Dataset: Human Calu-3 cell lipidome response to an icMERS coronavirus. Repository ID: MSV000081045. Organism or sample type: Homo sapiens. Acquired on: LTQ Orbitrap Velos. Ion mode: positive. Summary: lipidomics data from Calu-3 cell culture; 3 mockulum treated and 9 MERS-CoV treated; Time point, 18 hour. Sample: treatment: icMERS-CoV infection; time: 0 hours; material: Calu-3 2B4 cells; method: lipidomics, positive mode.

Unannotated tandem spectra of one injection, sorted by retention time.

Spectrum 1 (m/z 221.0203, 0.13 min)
strong (>30%): 116.0499 121.9577 124.9378 128.9526 137.0820 137.1071 175.1136 179.0982 217.0443

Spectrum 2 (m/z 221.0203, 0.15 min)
strong (>30%): 179.0508 203.0772
medium (5-30%): 84.9649 118.8873 136.9416 145.0710 161.8397 163.0138 165.0524 177.9731 180.0114 194.1732 200.8204 202.1757 204.2433 205.0560 211.2335 218.2514

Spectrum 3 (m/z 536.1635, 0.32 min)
strong (>30%): 149.0447 281.0507 299.0612 415.0363
medium (5-30%): 147.0652 221.0837 223.0638 326.9656 341.0144 344.9744 359.0277
weak (<5%): 153.2004 211.8938 229.2606 404.9593

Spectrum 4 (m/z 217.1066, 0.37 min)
strong (>30%): 155.0281 157.0597 173.1284 175.9251 199.1262
medium (5-30%): 105.0876 111.0456 114.8498 129.0429 147.1742 158.0105 158.9018 173.9341 175.0338 200.1995
weak (<5%): 114.0397 172.0540 189.1890

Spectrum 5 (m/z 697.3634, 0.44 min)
strong (>30%): 323.2823 443.8522 679.0667 679.9167 680.6085 688.1509
medium (5-30%): 195.1172 340.1309 441.2947 482.9593 511.4221 512.5482 557.4927 579.2885 612.8296 635.0317 638.8628 655.1526

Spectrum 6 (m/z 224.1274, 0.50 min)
strong (>30%): 165.0103 206.1829
medium (5-30%): 58.0557 60.0397 84.9678 93.1243 108.9694 138.0296 142.1307 144.8464 149.9333 152.0647 166.9550 178.0989 182.1979 207.1106 207.9337
weak (<5%): 88.9103

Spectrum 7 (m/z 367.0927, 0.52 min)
strong (>30%): 308.9548 340.0445
medium (5-30%): 284.8101 293.2012 307.0814 322.9438 349.0678 350.1820
weak (<5%): 123.0132 137.0382 173.1742 233.1244 262.2649 265.1302 265.8466 267.1460 279.0466 321.2726

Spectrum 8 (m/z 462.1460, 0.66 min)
strong (>30%): 445.2080
medium (5-30%): 377.2011 378.0103 384.1585 401.9393 402.8802 419.0895 443.7695
weak (<5%): 311.3226 336.3546 390.6829 393.2212 396.0288 403.8940 404.8446 408.3164 417.9649 427.5021

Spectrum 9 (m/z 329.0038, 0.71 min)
strong (>30%): 251.0161 253.0100
medium (5-30%): 123.0482 174.9833 176.9665 187.0730 245.0068 269.2613 283.1137 311.2714 312.0612
weak (<5%): 146.9223 183.1731 195.0146 199.1031 209.1310 277.2856 284.2256

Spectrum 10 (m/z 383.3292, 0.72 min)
strong (>30%): 322.8273 339.0386 365.1096 365.9227
medium (5-30%): 161.1818 163.2012 253.1709 261.2648 279.0924 297.8409 298.8132 300.9891 317.3461 324.9711 327.3618 337.3257 347.0037 357.0659

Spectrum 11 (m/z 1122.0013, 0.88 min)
strong (>30%): 696.0923 718.4615 860.6581 890.0761 1011.6650 1035.7113 1060.3448 1078.3031 1092.7083 1096.6298 1104.5419 1113.5377
medium (5-30%): 854.9106 936.3193 983.5895 1040.9365 1061.6467 1068.2153

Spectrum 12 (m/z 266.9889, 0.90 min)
strong (>30%): 249.1745
medium (5-30%): 98.1139 109.1438 111.0530 151.0813 163.1573 165.1284 169.0901 184.0383 184.9503 189.2434 191.1591 207.1603 209.0333 211.1528 213.2108 231.1934
weak (<5%): 249.8675

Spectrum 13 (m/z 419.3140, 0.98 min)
strong (>30%): 127.0213 275.1198 293.1327 358.8949 374.8943 401.2300 402.0451
medium (5-30%): 149.0648 246.2576 297.1161 304.9429 328.9634 331.0096 335.1280 375.7775 376.7389 390.9887 392.8363

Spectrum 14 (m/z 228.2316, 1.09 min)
strong (>30%): 128.0703 193.2231 210.1313 211.1694
medium (5-30%): 102.0869 109.0209 120.9377 127.1034 129.8849 147.1949 164.8605 168.1387 170.0465 172.0274 182.2122 185.1125
weak (<5%): 183.2078 184.2155

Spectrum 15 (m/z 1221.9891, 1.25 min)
strong (>30%): 1189.2346 1204.1499
medium (5-30%): 926.1641 1136.5621 1162.3298

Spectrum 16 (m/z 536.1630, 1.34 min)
strong (>30%): 149.0448 281.0507 299.0615 415.0365
medium (5-30%): 147.0654 162.9121 221.0841 223.0633 326.9701 341.0183 344.9754 359.0268
weak (<5%): 158.1787 240.7893 247.2395 252.8727 472.3030 521.2529

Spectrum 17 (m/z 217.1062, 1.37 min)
strong (>30%): 155.0580 157.1154 173.0149 176.0427 199.0934
medium (5-30%): 111.0775 129.0818 157.9968 194.0935 199.7672
weak (<5%): 85.0464 109.0777 129.9699 139.1322 177.0074 185.1761 197.7975

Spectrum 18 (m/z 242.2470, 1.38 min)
strong (>30%): 225.2425
medium (5-30%): 107.9072 123.1571 125.0345 136.1008 143.0237 153.0936 167.0398 169.1047 170.0484 183.0852 185.0006 197.9089 201.9066 219.1479
weak (<5%): 114.1460 127.0192 200.9559

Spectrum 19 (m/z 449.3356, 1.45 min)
strong (>30%): 389.0522 431.3151 433.1070
medium (5-30%): 141.1523 193.1179 287.2412 291.2648 308.1230 308.9078 349.0078 387.0417 387.9481 390.9978 393.1816 404.8155 406.1062 429.1967 432.2701

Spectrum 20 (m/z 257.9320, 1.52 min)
strong (>30%): 198.8826 216.9488 240.2657 241.2004
medium (5-30%): 88.0826 100.1198 106.0995 128.0704 139.1246 153.1338 166.1616 195.2359 213.1792 213.9249 215.8783 226.0940 229.1709 231.0189

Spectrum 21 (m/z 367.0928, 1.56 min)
strong (>30%): 309.0471 340.0430 349.0182
medium (5-30%): 122.9707 159.0683 205.2309 209.2343 277.2684 282.9839 305.0460 307.0673 322.8534 323.8296 333.2537 336.2033 348.4128 349.7429
weak (<5%): 307.9279

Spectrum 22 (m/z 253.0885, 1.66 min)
strong (>30%): 235.1423
medium (5-30%): 111.1268 133.0738 174.9319 183.0997 193.0545 195.1197 197.1158 210.9936 217.2055 233.9628
weak (<5%): 103.0262 138.1551 177.0372 179.0222 196.1425 225.7868 236.0873

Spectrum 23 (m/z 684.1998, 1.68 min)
strong (>30%): 429.1039
medium (5-30%): 281.0287 295.1098 341.0645 343.1534 355.0584 445.2072 499.6779 553.1008 624.9232 635.8868 640.8539 643.6505 667.1979
weak (<5%): 579.0012 580.1479 599.1351 622.8582

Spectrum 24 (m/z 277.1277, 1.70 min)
strong (>30%): 179.1673 203.0858 219.1166 259.1232
medium (5-30%): 121.0112 123.0220 167.1692 177.1800 201.0721 207.2077 215.0204 221.0190 230.2914 231.2095 232.1573 233.1454 235.9763 260.0737

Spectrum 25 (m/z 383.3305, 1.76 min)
strong (>30%): 247.2119 322.9351 365.1806 366.1163
medium (5-30%): 97.0563 148.9588 165.0515 175.0892 241.9855 295.1915 299.0970 325.1775 327.1413 339.0298 339.9051 342.8867 347.1589 367.1428

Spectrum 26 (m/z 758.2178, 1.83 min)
strong (>30%): 281.0071 429.0720 503.2030
medium (5-30%): 221.0439 295.1618 355.0695 415.2147 657.6680 672.0070 673.8421 676.1386 698.1804 714.2924 714.9189 727.5422 729.5913 739.9695 740.8301

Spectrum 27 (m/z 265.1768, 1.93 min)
strong (>30%): 206.1081 247.1965
medium (5-30%): 121.0697 149.1320 205.2619 207.1293 237.2444 248.1194
weak (<5%): 83.0767 111.1495 122.9773 128.9959 135.0196 169.1655 175.2000 177.1045 178.8354 180.9380

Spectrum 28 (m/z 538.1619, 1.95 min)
strong (>30%): 505.1912 521.1459
medium (5-30%): 280.9770 282.2173 283.0818 494.0691 520.1315 533.0369
weak (<5%): 306.0576 422.7292 449.1060 461.6992 476.1641 478.0678 494.8360 497.0136 511.8786 516.1004

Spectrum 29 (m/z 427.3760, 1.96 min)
strong (>30%): 269.1888
medium (5-30%): 111.1126 129.0380 185.1232 287.2721 297.3036 315.2776 409.1656 410.0253
weak (<5%): 203.0574 235.2661 329.0898 345.0338 347.2855 350.8470 355.2827 366.9814 368.8038

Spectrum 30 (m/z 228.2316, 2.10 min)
strong (>30%): 210.1880
medium (5-30%): 113.0789 121.0643 160.8603 170.1874 175.1942 184.1191 187.0124 191.2007 201.9762 209.2621 211.2021
weak (<5%): 100.0325 156.9894 165.0695 169.1261 193.1861

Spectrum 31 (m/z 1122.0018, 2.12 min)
strong (>30%): 838.2311 992.7708 1034.6742 1037.6874 1078.9579 1112.7474 1113.3685
medium (5-30%): 854.8543 1019.8964 1036.3550 1104.2548

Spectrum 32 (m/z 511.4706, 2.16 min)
strong (>30%): 311.1985 329.3266
medium (5-30%): 110.9778 128.9348 135.0265 147.1745 277.1877 326.2009 372.0334 425.9395 453.0357 467.0676 468.0178 475.0056 476.1053 492.8746 493.4779 502.9387

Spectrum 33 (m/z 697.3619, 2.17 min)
strong (>30%): 612.8929 637.1756 637.9636 646.6594 679.3810 680.2686
medium (5-30%): 305.2876 520.9799 555.1075 563.1614 591.2654 598.8113 614.9161 634.7841 638.9777 639.7177 667.7733 670.6353

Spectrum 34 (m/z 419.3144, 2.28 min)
strong (>30%): 127.0323 275.2205 377.0199 378.6902 401.1852 402.0081
medium (5-30%): 149.0687 193.2366 221.0678 239.9288 251.1572 293.3365 296.0127 299.3209 358.8785 360.9959 375.0782 393.0258

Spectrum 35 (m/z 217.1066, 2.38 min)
strong (>30%): 154.9915 172.9689 176.0035 198.9826
medium (5-30%): 111.0437 128.9819 157.1962 157.9467 200.0241
weak (<5%): 124.9591 133.0855 172.0555 175.0259 193.9010

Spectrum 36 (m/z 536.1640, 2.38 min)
strong (>30%): 149.0449 281.0508 299.0613 415.0364
medium (5-30%): 109.9898 128.9529 147.0656 165.7962 221.0849 223.0634 326.9648 341.0156 344.9750 359.0239 529.1992
weak (<5%): 116.0825 167.0527 195.0736

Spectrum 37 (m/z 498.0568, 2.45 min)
strong (>30%): 366.0891 413.9462 435.1245 438.9317 439.9725 441.3002 480.7679 481.3991 490.8215
medium (5-30%): 247.1126 253.8162 311.2748 323.1528 401.0035 401.9645 410.4811 455.0028 462.9451

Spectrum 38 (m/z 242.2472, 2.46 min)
strong (>30%): 197.9525 224.2715 225.2712
medium (5-30%): 105.9291 118.0397 128.1249 143.0893 151.0766 153.0983 156.0317 162.8167 183.0298 185.1907 200.8839 211.0734 214.1323 215.9697
weak (<5%): 155.0805

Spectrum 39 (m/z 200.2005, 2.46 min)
strong (>30%): 139.9885 158.9104 182.1049 183.1679
medium (5-30%): 84.9823 101.0066 123.0934 136.9596 147.1093 154.0205 158.0627 160.0542 165.0900 176.9402 177.8344 181.0302 184.0817

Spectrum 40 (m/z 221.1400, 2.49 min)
strong (>30%): 124.9367 128.9529 140.9583 161.0301 180.8935 217.9964

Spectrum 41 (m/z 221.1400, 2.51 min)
strong (>30%): 136.9699 179.1716 203.1078
medium (5-30%): 80.9553 123.0144 129.1740 165.1021 176.9867 180.0562 193.1801 194.1285 204.1327
weak (<5%): 63.0804 150.9916 178.0373 190.9505

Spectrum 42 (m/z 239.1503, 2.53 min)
strong (>30%): 197.9804 221.1971
medium (5-30%): 81.0862 89.0860 115.9286 133.1455 151.0217 155.1476 159.0958 175.1463 179.0253 180.9534 195.1220 197.1220 198.9413 203.1995 215.8852 222.0703

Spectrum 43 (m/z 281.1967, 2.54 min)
strong (>30%): 263.1266 264.2816
medium (5-30%): 177.1142 210.1216 220.7920 223.2715 236.9445 239.7394 245.2361
weak (<5%): 105.0535 136.9086 151.1303 152.0973 189.1301 227.2075 236.0752 238.2660 246.2843

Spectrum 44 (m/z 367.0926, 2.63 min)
strong (>30%): 159.9248 309.0986 340.1852 349.1219
medium (5-30%): 208.0304 232.1371 269.0737 282.1006 287.1019 301.2182 305.3263 307.3364 307.9616 326.0180 331.3739 335.1554 337.8682 349.9962

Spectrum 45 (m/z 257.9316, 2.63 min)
strong (>30%): 104.1392 154.8721 198.0311 216.8513 234.9611 239.2294 241.2981
medium (5-30%): 98.0902 142.8396 185.0920 201.8855 212.9643 214.1006 216.1739 222.0661 225.1768 229.0506 230.2223

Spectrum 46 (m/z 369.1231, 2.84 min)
strong (>30%): 160.0424 162.0382 219.0585
medium (5-30%): 116.0328 116.0703 161.0462 176.0701 202.0324 203.0812 208.0964 217.0639 218.0672 220.0422 222.0370 234.0576 236.0524 336.1087 337.1022

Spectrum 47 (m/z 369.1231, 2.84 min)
strong (>30%): 159.9693 160.9601 161.9257
medium (5-30%): 208.0251 208.9999 234.0107 336.0955 337.0970
weak (<5%): 113.9286 115.9325 210.0188 351.1750

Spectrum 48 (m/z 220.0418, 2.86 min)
strong (>30%): 202.0063
medium (5-30%): 89.9748 203.0953
weak (<5%): 175.1902

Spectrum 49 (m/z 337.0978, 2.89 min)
strong (>30%): 219.0310 319.1464
medium (5-30%): 159.9252 161.9612 176.0081 217.0880 218.0265 222.0381 235.1649 301.3222 320.2261
weak (<5%): 161.0352 177.0779 178.0799 219.9558 277.0952 288.1494 291.2195

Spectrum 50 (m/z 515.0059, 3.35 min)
strong (>30%): 104.9919 186.9950 268.9980
weak (<5%): 123.0410 193.0841 309.1649 383.2030 441.2443

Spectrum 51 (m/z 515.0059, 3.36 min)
strong (>30%): 433.0403
medium (5-30%): 309.1655 311.2842 323.1700 350.9922 367.2738 383.3087 441.3197 455.3521 483.0498 497.4948
weak (<5%): 253.1252 255.0665 267.2198 269.1209 371.2946 427.4069 456.8150

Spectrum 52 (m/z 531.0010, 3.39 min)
strong (>30%): 443.2914 457.3457 472.8698 501.4757 513.4651
medium (5-30%): 133.0004 171.1494 177.2222 299.2475 371.3449 381.2890 387.2158 446.1658 456.7256 469.2752 475.4949 487.3086 497.8230

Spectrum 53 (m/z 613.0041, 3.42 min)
strong (>30%): 355.1569 356.1667 357.3027 358.1993 446.9972 483.1792 513.3054 529.5949 532.1725 552.8925 553.8734 554.6750 594.5285 595.3099 596.5550
medium (5-30%): 439.2596 570.0540 600.3460

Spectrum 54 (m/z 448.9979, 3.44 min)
strong (>30%): 310.8284 364.0011 391.3320 393.2251 431.2463 440.2024
medium (5-30%): 236.1141 308.9683 329.0324 347.1519 347.9551 351.1311 367.0114 368.9319 405.1958 415.8665 418.1462 442.9937

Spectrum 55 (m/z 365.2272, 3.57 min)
strong (>30%): 185.0116 347.2455 356.8036
medium (5-30%): 130.9532 159.0251 169.0832 173.1538 191.1538 217.0796 226.0633 229.8997 240.2041 264.2515 276.9380 303.3520 308.1111 333.3417 338.3391

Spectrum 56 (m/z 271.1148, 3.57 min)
strong (>30%): 128.9529 186.9118 197.0788 271.1150
medium (5-30%): 156.0622 174.9863

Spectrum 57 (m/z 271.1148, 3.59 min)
strong (>30%): 197.1680 253.2517
medium (5-30%): 123.0040 125.0867 133.1781 137.0234 141.0551 154.1782 155.1850 166.1778 173.1031 195.1167 199.2052 200.1441 225.2421 227.1787 229.0875 243.2158

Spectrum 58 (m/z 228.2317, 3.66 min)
strong (>30%): 165.0987 182.1802 192.2202 193.1171 210.1990 211.2590
medium (5-30%): 80.0922 97.0719 102.1227 110.9544 128.0574 136.0894 170.1065 180.1745 183.1193 185.9942 187.0122 200.9102

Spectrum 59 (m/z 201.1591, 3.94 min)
strong (>30%): 74.0329 138.0555 156.1273
medium (5-30%): 101.9781 123.1490 145.0804 160.0072 168.0938 171.0825 173.0974 183.0668 184.1813
weak (<5%): 56.0524 112.0486 155.1540 159.1870

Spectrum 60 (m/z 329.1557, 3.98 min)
strong (>30%): 136.9089 183.0015 197.0072 255.0459
medium (5-30%): 122.9304 137.9496 181.0069 195.0158 238.9872 250.9318 252.9456 269.0735 311.1382 312.2046
weak (<5%): 95.0583 124.9303 237.1285 271.0901
